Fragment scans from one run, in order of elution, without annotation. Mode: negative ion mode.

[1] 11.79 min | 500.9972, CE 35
{(146.906 21%) | (229.020 4%) | (230.867 56%) | (290.809 9%) | (314.888 23%) | (333.157 94%) | (353.293 5%) | (357.163 23%) | (416.464 5%) | (417.101 100%) | (454.892 14%) | (482.974 10%)}

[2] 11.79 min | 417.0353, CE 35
{(179.143 5%) | (207.075 5%) | (215.057 9%) | (232.803 13%) | (243.757 7%) | (245.030 16%) | (250.997 11%) | (261.084 7%) | (327.066 100%) | (328.970 27%) | (332.908 79%) | (341.272 10%) | (398.979 61%)}

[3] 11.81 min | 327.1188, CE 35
{(112.960 27%) | (139.036 14%) | (141.071 7%) | (147.085 51%) | (160.883 50%) | (199.039 7%) | (225.147 33%) | (242.840 7%) | (251.254 15%) | (253.213 14%) | (267.109 100%) | (290.978 15%) | (309.073 99%)}

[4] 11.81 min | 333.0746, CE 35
{(129.038 12%) | (146.983 100%)}

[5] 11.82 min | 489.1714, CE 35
{(147.028 67%) | (341.243 100%) | (405.094 4%) | (442.904 9%)}

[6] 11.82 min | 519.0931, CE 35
{(209.030 12%) | (331.105 9%) | (333.055 100%) | (356.853 40%) | (371.039 23%) | (441.065 9%) | (480.722 5%) | (500.934 94%)}

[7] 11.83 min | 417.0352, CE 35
{(134.969 9%) | (147.140 10%) | (172.983 14%) | (206.946 9%) | (214.987 22%) | (233.021 11%) | (236.839 20%) | (259.035 19%) | (291.005 20%) | (326.987 84%) | (333.241 100%) | (342.944 24%) | (372.810 26%) | (381.051 65%) | (398.901 48%)}

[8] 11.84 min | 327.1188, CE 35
{(116.843 28%) | (124.937 14%) | (131.094 35%) | (133.057 66%) | (146.970 76%) | (184.902 31%) | (206.991 22%) | (218.850 28%) | (237.130 100%) | (267.097 44%) | (296.865 13%) | (309.386 87%) | (310.043 8%)}

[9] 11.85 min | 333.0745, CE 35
{(129.066 11%) | (146.953 100%) | (152.961 4%)}

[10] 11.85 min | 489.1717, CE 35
{(147.021 84%) | (341.194 100%) | (353.182 7%) | (368.893 6%) | (405.042 9%) | (471.213 5%)}

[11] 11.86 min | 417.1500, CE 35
{(129.123 10%) | (214.911 25%) | (233.023 30%) | (260.835 17%) | (268.791 57%) | (299.908 16%) | (327.017 100%) | (329.132 7%) | (332.703 6%) | (344.860 96%) | (366.900 10%) | (373.263 37%) | (381.191 4%) | (399.069 55%)}

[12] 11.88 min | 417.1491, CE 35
{(147.140 28%) | (193.094 16%) | (215.177 10%) | (232.878 100%) | (245.189 9%) | (269.005 57%) | (288.039 49%) | (327.150 37%) | (328.836 15%) | (330.031 14%) | (339.246 9%) | (357.432 33%) | (373.134 22%) | (399.023 87%)}

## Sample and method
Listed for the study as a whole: Petroselinum crispum, blank sample
Acquired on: LTQ-FT (Thermo Fisher Scientific)
Sample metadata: tissue: shoot; organism: Petroselinum crispum; cultivar: Paramount; treatment: cultivation shelf grown, 15N labeled
Title: LC-MS analysis of parsley
Repository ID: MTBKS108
